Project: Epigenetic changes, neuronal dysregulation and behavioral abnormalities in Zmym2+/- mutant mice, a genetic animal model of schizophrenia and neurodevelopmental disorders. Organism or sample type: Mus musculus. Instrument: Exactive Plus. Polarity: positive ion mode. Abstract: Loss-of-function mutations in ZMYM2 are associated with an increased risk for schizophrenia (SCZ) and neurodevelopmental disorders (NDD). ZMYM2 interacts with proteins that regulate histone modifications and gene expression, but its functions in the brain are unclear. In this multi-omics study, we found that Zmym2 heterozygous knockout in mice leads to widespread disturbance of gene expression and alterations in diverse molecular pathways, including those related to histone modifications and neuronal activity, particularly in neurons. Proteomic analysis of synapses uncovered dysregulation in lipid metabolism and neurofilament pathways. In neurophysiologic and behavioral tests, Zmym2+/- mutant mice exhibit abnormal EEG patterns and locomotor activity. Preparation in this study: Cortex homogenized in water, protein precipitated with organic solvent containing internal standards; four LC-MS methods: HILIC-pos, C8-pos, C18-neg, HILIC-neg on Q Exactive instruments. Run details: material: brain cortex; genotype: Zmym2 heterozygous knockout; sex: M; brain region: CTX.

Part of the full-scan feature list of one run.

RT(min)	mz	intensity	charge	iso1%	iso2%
3.87	466.175	1.2e6	1	20	4
3.87	243.159	8.1e5	1	15	-
3.89	288.289	7.5e7	1	18	2
3.91	239.162	1.5e6	1	14	-
3.92	300.289	3.5e6	1	20	2
3.92	230.248	3.1e6	1	15	1
3.93	244.263	4.7e6	1	17	1
3.95	327.078	1.8e6	1	19	2
3.95	304.300	1.3e6	1	24	3
3.99	430.888	2.3e6	1	10	79
3.99	452.870	1.4e6	1	12	80
3.99	428.891	1.2e6	1	10	-
4.02	343.295	5.1e6	1	21	2
4.02	304.284	3.6e6	1	19	2
4.02	365.277	1.8e6	1	20	4
4.04	235.169	8.5e5	1	16	-
4.05	302.305	4.1e7	1	20	2
4.05	277.180	1.7e6	1	18	2
4.05	299.162	2.6e6	1	19	2
4.05	221.117	8.8e5	1	15	-
4.09	258.279	4.7e6	1	18	2
4.09	223.063	1.9e6	1	4	10
4.09	337.075	1.3e6	1	20	13
4.09	297.082	1.0e6	-	-	-
4.12	316.321	2.6e7	1	21	2
4.12	279.159	6.6e6	1	19	2
4.12	301.141	2.0e6	1	17	-
4.16	328.321	9.8e5	1	20	-
4.16	332.279	9.0e5	1	19	-
4.17	376.306	2.0e6	1	21	3
4.17	420.332	1.7e6	1	26	4
4.18	464.358	1.1e6	1	27	5
4.19	285.242	1.1e6	1	19	-
4.20	332.331	1.5e6	1	21	3
4.20	302.269	1.0e6	1	17	2
4.24	272.295	2.0e6	1	17	1
4.24	285.206	2.3e6	1	18	-
4.28	273.206	8.1e5	1	16	-
4.28	399.250	4.7e6	1	20	3
4.28	297.203	3.5e6	1	18	2
4.29	310.237	3.2e6	1	19	3
4.30	322.271	2.3e6	1	20	2
4.30	300.289	2.0e6	1	22	2
4.30	282.279	9.5e5	1	19	2
4.34	332.315	1.1e6	1	20	-
4.35	236.071	1.0e7	-	-	-
4.36	284.331	1.3e6	1	24	3
4.36	374.363	9.3e5	1	27	-
4.36	371.327	1.6e6	1	25	3
4.36	369.125	8.3e5	1	26	-
4.37	330.336	1.4e8	1	22	2
4.37	395.277	1.7e6	-	-	-
4.37	304.248	8.3e5	1	19	-
4.41	403.233	1.2e7	1	22	3
4.41	425.214	7.5e6	1	23	4
4.41	329.159	1.7e6	1	17	4
4.41	434.275	1.6e6	1	23	4
4.44	286.310	1.8e7	1	20	2
4.48	372.347	1.8e6	1	23	3
4.52	389.112	1.3e6	1	29	18
4.53	356.352	7.1e6	1	24	3
4.53	297.082	1.1e6	-	-	-
4.56	346.331	1.4e6	1	21	3
4.58	344.352	6.0e6	1	22	3
4.60	313.273	1.4e6	1	21	2
4.60	312.326	1.0e6	-	-	-
4.61	326.269	3.5e6	1	21	2
4.61	331.224	1.3e6	1	22	-
4.62	344.225	9.1e5	1	24	7
4.63	370.295	1.8e7	1	23	3
4.63	722.504	3.4e6	1	45	13
4.63	766.530	2.0e6	1	45	11
4.63	237.075	1.1e6	-	-	-
4.63	810.557	9.7e5	1	47	14
4.63	414.321	2.5e7	1	25	4
4.63	590.426	1.1e7	1	37	8
4.63	634.452	8.1e6	1	37	9
4.63	678.478	5.4e6	1	40	10
4.63	397.295	3.6e6	1	25	3
4.63	384.310	8.5e5	1	19	-
4.64	458.347	2.6e7	1	28	5
4.64	502.374	2.1e7	1	30	5
4.64	546.400	1.5e7	1	32	6
4.64	441.321	8.7e5	1	30	5
4.65	343.211	1.3e6	1	20	3
4.66	300.326	7.9e5	1	20	-
4.68	400.342	2.1e6	1	29	3
4.68	568.340	1.7e6	1	33	8
4.69	544.340	2.8e6	1	32	7
4.69	251.047	1.8e6	1	9	-
4.69	526.293	4.2e6	1	28	6
4.72	502.293	1.7e6	1	28	-
4.75	538.318	2.7e6	1	32	3
4.75	325.235	4.1e7	1	19	2
4.75	303.253	1.4e7	1	18	2
4.75	285.242	1.0e7	1	18	2
4.75	627.481	5.0e6	1	39	9
4.75	320.280	2.2e6	1	17	2
4.75	341.209	1.3e6	1	19	-
4.75	334.295	1.2e6	1	19	2
4.82	496.340	5.4e6	1	29	4
4.82	502.316	1.7e7	1	31	6
4.82	485.290	9.1e6	1	32	6
4.82	516.332	4.0e6	1	33	5
4.82	543.343	2.8e6	-	-	-
4.82	507.272	1.5e6	1	32	6
4.82	428.337	9.0e5	1	27	-
4.83	424.363	1.5e6	1	24	3
4.83	468.390	1.4e6	1	28	4
4.83	512.416	1.0e6	1	26	6
4.83	472.364	8.6e5	1	27	5
4.83	380.337	1.0e6	1	24	3
4.84	358.368	5.3e7	1	24	3
4.86	426.358	8.0e5	1	31	-
4.93	314.342	7.4e6	1	22	2
4.94	496.340	4.1e7	1	27	5
4.94	518.322	4.2e6	1	29	4
4.96	454.293	1.1e6	1	23	4
5.00	522.356	3.8e6	1	30	5
5.02	420.332	1.3e7	1	24	3
5.02	339.251	5.1e6	1	20	2
5.02	317.269	1.0e6	1	20	-
5.02	403.305	8.1e5	1	27	-
5.07	356.352	1.7e6	1	25	3
5.10	300.290	9.8e5	1	18	-
5.12	522.356	9.5e6	1	30	5
5.12	544.338	8.8e5	1	29	5
5.12	371.101	8.5e5	1	29	17
5.15	278.245	9.0e5	1	19	-
5.16	256.263	3.8e6	1	17	1
5.23	510.356	1.1e7	1	28	5
5.23	428.373	1.1e6	1	28	-
5.23	532.337	9.7e5	1	28	6
5.28	566.348	2.8e6	1	34	4
5.30	421.253	1.1e6	1	28	-
5.30	297.279	8.1e5	-	-	-
5.30	362.326	1.5e7	1	25	3
5.30	438.244	1.6e6	-	-	-
5.31	415.237	1.0e6	-	-	-
5.31	353.266	2.5e8	1	20	-
5.31	683.543	9.1e7	-	-	-
5.31	239.237	3.3e7	1	17	2
5.31	654.331	7.8e6	1	38	11
5.31	637.305	3.0e6	1	45	-
5.31	258.251	2.2e6	1	13	-
5.31	691.529	1.6e6	-	-	-
5.31	762.503	1.5e6	1	41	-
5.32	331.284	8.9e8	1	20	2
5.32	313.273	4.7e8	1	20	-
5.32	348.311	2.3e8	1	22	3
5.32	271.263	4.1e6	1	21	-
5.32	686.550	1.4e6	-	-	-
5.32	370.244	1.3e6	-	-	-
5.32	316.282	1.0e6	-	-	-
5.32	687.578	8.3e5	1	39	-
5.32	221.226	4.2e6	1	21	-
5.33	745.513	1.9e6	1	38	-
5.33	684.546	4.1e7	1	25	-
5.33	257.247	1.3e7	-	-	-
5.33	315.280	1.1e7	-	-	-
5.33	355.272	6.1e6	1	12	-
5.33	369.240	6.0e6	-	-	-
5.33	686.577	2.2e6	-	-	-
5.34	351.319	8.3e5	-	-	-
5.35	429.252	8.8e5	-	-	-
5.35	282.279	1.7e6	1	23	-
5.42	346.274	1.2e7	1	26	3
5.42	566.349	2.8e6	1	34	7
5.43	351.229	1.4e6	1	27	-
5.45	322.274	6.4e6	1	22	3
5.46	327.229	1.5e6	1	21	3
5.51	394.295	1.6e6	1	24	-
5.51	363.253	1.1e7	1	24	-
5.51	385.235	3.5e6	1	23	4
5.53	524.372	1.8e7	1	28	5
5.53	546.353	1.7e6	1	31	6
5.54	482.325	4.1e6	1	27	4
5.58	357.300	8.3e5	1	24	-
5.58	379.282	3.7e6	1	23	3
5.64	362.327	1.1e6	1	22	3
5.64	367.282	9.3e6	1	22	3
5.64	345.300	2.6e6	1	21	-
5.64	327.290	1.0e6	1	21	3
5.71	236.072	1.1e7	1	11	4
5.74	377.269	8.5e5	1	26	-
5.76	337.271	1.4e6	1	21	3
5.76	339.287	9.1e5	1	23	-
5.79	284.295	2.9e6	1	21	2
5.84	594.380	1.7e6	1	37	6
5.85	381.298	9.6e6	1	23	3
5.85	359.316	3.3e6	1	23	3
5.85	341.305	1.8e6	1	22	3
5.91	363.287	1.3e6	1	24	-
5.91	466.330	8.6e5	1	26	-
5.92	594.380	2.7e6	1	31	6
5.95	310.310	2.1e6	1	24	-
5.95	390.358	2.0e7	-	-	-
5.96	739.606	7.8e7	1	47	-
5.96	285.279	6.4e6	1	21	-
5.96	299.295	2.0e6	-	-	-
